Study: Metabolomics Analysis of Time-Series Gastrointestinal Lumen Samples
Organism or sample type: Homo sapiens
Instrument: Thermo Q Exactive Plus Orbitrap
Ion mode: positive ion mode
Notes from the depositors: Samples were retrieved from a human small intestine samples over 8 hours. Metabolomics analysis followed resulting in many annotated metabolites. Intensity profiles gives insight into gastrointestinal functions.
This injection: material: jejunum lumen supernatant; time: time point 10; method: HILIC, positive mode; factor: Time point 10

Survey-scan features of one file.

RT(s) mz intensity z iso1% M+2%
304 206.0515 3.4e5 - - -
304 480.3331 1.1e6 1 28 -
304 412.3066 5.3e5 1 28 -
304 92.0371 3.1e5 - - -
304 116.1436 2.9e5 - - -
304 150.0917 2.9e5 - - -
304 208.1336 2.8e5 - - -
305 456.3329 1.2e6 1 21 -
305 203.1395 6.9e5 - - -
305 512.3050 5.9e5 - - -
305 289.0477 6.8e5 - - -
305 134.0815 6.1e5 - - -
305 62.5964 5.8e5 - - -
305 561.3658 5.2e5 - - -
305 142.1595 3.1e5 - - -
306 151.0969 4.5e5 - - -
306 214.0745 4.5e5 - - -
306 136.0485 3.8e5 - - -
306 291.0458 2.8e5 - - -
306 172.1196 1.1e6 - - -
306 494.2947 6.5e5 - - -
306 228.1227 5.8e5 - - -
306 292.0665 4.6e5 - - -
306 302.2159 2.9e5 - - -
307 166.1230 1.9e6 - - -
307 216.0955 8.0e5 - - -
307 204.1025 7.4e5 - - -
307 123.1000 6.4e5 - - -
307 175.1386 6.2e5 - - -
307 214.0303 5.2e5 - - -
307 231.1416 4.8e5 - - -
307 124.0872 4.8e5 - - -
307 116.0789 3.9e5 - - -
307 102.1280 2.2e6 1 9 -
307 88.1123 1.6e6 - - -
307 118.0823 1.6e6 - - -
307 574.3417 7.4e5 - - -
307 214.1451 6.4e5 - - -
307 498.3437 4.9e5 - - -
307 160.1084 4.5e5 - - -
307 171.1495 4.3e5 - - -
308 214.1489 6.2e5 - - -
308 274.2748 3.1e5 - - -
308 146.9807 1.1e6 - - -
308 214.1021 9.5e5 - - -
308 135.1019 6.8e5 - - -
308 550.3424 6.6e5 1 32 -
308 388.3071 5.4e5 - - -
308 104.0708 4.7e5 - - -
308 111.0555 3.1e5 - - -
308 152.0710 1.7e6 - - -
308 192.1024 2.8e5 - - -
309 621.4237 1.7e6 1 33 4
309 624.4424 8.7e5 1 38 -
309 190.0866 5.9e5 - - -
309 234.1355 3.9e5 - - -
309 74.0966 1.5e6 - - -
309 166.0867 7.9e5 - - -
309 430.3168 3.2e5 - - -
310 330.2283 1.3e6 1 19 -
310 384.2753 1.8e6 1 21 -
310 454.3325 1.3e6 1 35 -
310 530.3468 3.5e5 1 22 -
310 92.0371 2.9e5 - - -
311 102.1280 2.4e6 - - -
311 566.4192 1.1e6 1 40 -
311 512.2689 1.0e6 1 29 -
311 128.0821 4.3e5 - - -
311 61.0400 4.0e5 - - -
311 96.0446 2.9e5 - - -
311 506.3484 1.3e6 1 33 -
311 400.2702 6.7e5 1 10 -
312 88.1123 1.6e6 - - -
312 523.3753 9.7e5 1 38 -
312 551.4066 5.9e5 1 32 -
312 488.3379 4.8e5 1 27 -
312 160.0232 3.3e5 - - -
312 470.3276 6.0e5 1 41 -
312 524.3593 5.9e5 - - -
312 176.1074 3.4e5 - - -
313 480.2787 4.6e5 1 25 -
313 188.0710 3.5e5 - - -
313 501.2881 3.2e5 - - -
313 226.1194 3.1e5 - - -
313 543.3474 9.8e5 1 32 -
314 392.2553 1.8e6 1 29 -
314 699.2863 1.6e6 1 46 13
314 254.1239 6.5e5 - - -
314 124.5699 3.1e5 - - -
314 444.3118 3.0e5 1 41 -
314 170.0968 3.0e5 - - -
314 102.1280 2.2e6 - - -
314 136.0760 1.6e6 1 10 -
314 412.2856 1.3e6 1 26 -
314 84.0810 1.1e6 - - -
314 493.3649 1.0e6 1 27 -
314 428.3016 7.5e5 1 30 -
314 282.1554 6.9e5 - - -
314 520.2716 4.3e5 - - -
314 481.3287 3.8e5 - - -
314 168.1023 3.4e5 - - -
314 382.2597 3.0e5 - - -
315 182.1181 3.6e5 - - -
315 203.1394 2.9e5 - - -
315 88.1123 1.5e6 - - -
315 745.3097 5.8e5 1 37 -
315 473.3078 3.6e5 - - -
315 605.4060 3.5e5 - - -
315 189.1239 3.2e5 - - -
316 77.0387 1.7e6 1 7 -
316 165.0914 1.3e6 1 10 -
316 429.3738 8.9e5 1 36 29
317 204.1025 6.4e5 - - -
317 144.9825 2.4e6 1 5 -
317 508.3772 1.5e6 1 33 -
317 74.0966 1.5e6 - - -
317 472.3044 1.2e6 - - -
317 318.3011 3.0e5 - - -
317 379.1508 3.0e5 - - -
317 360.2753 8.9e5 1 25 -
317 86.0966 6.4e5 - - -
318 88.1123 1.8e6 - - -
318 86.0966 1.1e6 - - -
318 428.3168 7.5e5 1 31 -
318 531.3114 4.2e5 - - -
318 299.1245 3.0e5 - - -
319 717.5919 2.7e6 1 44 10
319 358.2596 1.0e6 1 20 -
319 180.1023 9.7e5 1 12 -
319 255.1133 7.7e5 1 15 37
319 158.0816 6.9e5 - - -
319 234.1355 3.9e5 - - -
319 266.1394 3.8e5 - - -
319 209.1290 4.6e5 - - -
319 545.3631 4.6e5 - - -
319 226.1193 4.5e5 - - -
319 112.0509 4.3e5 - - -
320 392.2554 7.4e5 - - -
320 112.1575 6.8e5 - - -
320 760.2005 4.6e5 1 29 54
320 331.1659 3.1e5 - - -
321 247.1664 1.1e6 1 11 -
321 517.3319 8.0e5 1 30 -
321 60.0811 7.4e5 - - -
321 103.8149 6.9e5 - - -
321 867.6469 6.3e5 - - -
321 104.4007 5.9e5 - - -
321 512.2687 5.5e5 - - -
321 434.3281 4.9e5 1 28 -
321 642.4222 4.0e5 - - -
321 341.2847 3.4e5 - - -
321 529.2955 1.4e6 1 38 -
321 433.3426 6.3e5 - - -
321 431.3526 3.5e5 - - -
322 141.0007 2.8e6 - - -
322 77.0387 1.8e6 - - -
322 214.1023 1.0e6 - - -
322 162.1128 5.6e5 - - -
322 214.1058 4.6e5 - - -
322 461.3746 4.2e5 - - -
322 304.1810 4.1e5 - - -
322 180.1598 3.2e5 - - -
322 214.0805 1.2e6 - - -
322 214.0333 7.3e5 - - -
322 219.0481 5.2e5 - - -
322 114.0916 5.2e5 - - -
322 186.0766 3.3e5 - - -
322 208.1338 3.3e5 - - -
322 259.1482 3.0e5 - - -
323 214.0360 4.9e5 - - -
323 111.0919 4.2e5 - - -
323 475.3065 2.9e5 - - -
323 139.1232 2.9e5 - - -
323 60.0447 1.3e6 - - -
324 496.3101 2.1e6 1 30 -
324 692.4494 1.0e6 1 37 -
324 288.1925 9.6e5 - - -
324 559.3789 7.6e5 1 32 -
324 233.1502 6.0e5 - - -
324 485.2612 4.6e5 - - -
324 466.3174 4.3e5 1 28 -
324 61.0400 3.6e5 - - -
324 481.3282 2.5e6 1 28 -
324 434.3179 7.5e5 - - -
324 589.3035 6.0e5 1 29 -
324 509.3597 5.5e5 - - -
324 60.0641 4.1e5 - - -
324 899.6369 4.0e5 - - -
324 214.0299 3.5e5 - - -
324 572.3723 3.5e5 - - -
324 769.3095 3.0e5 - - -
325 464.3018 8.5e5 1 33 -
325 400.2705 5.6e5 1 29 -
325 137.0461 1.1e6 - - -
325 472.3046 7.2e5 1 31 -
325 498.2893 4.9e5 1 24 -
326 525.3546 1.1e6 1 41 -
326 523.3758 5.9e5 - - -
326 553.3864 4.5e5 - - -
326 508.3290 4.0e5 - - -
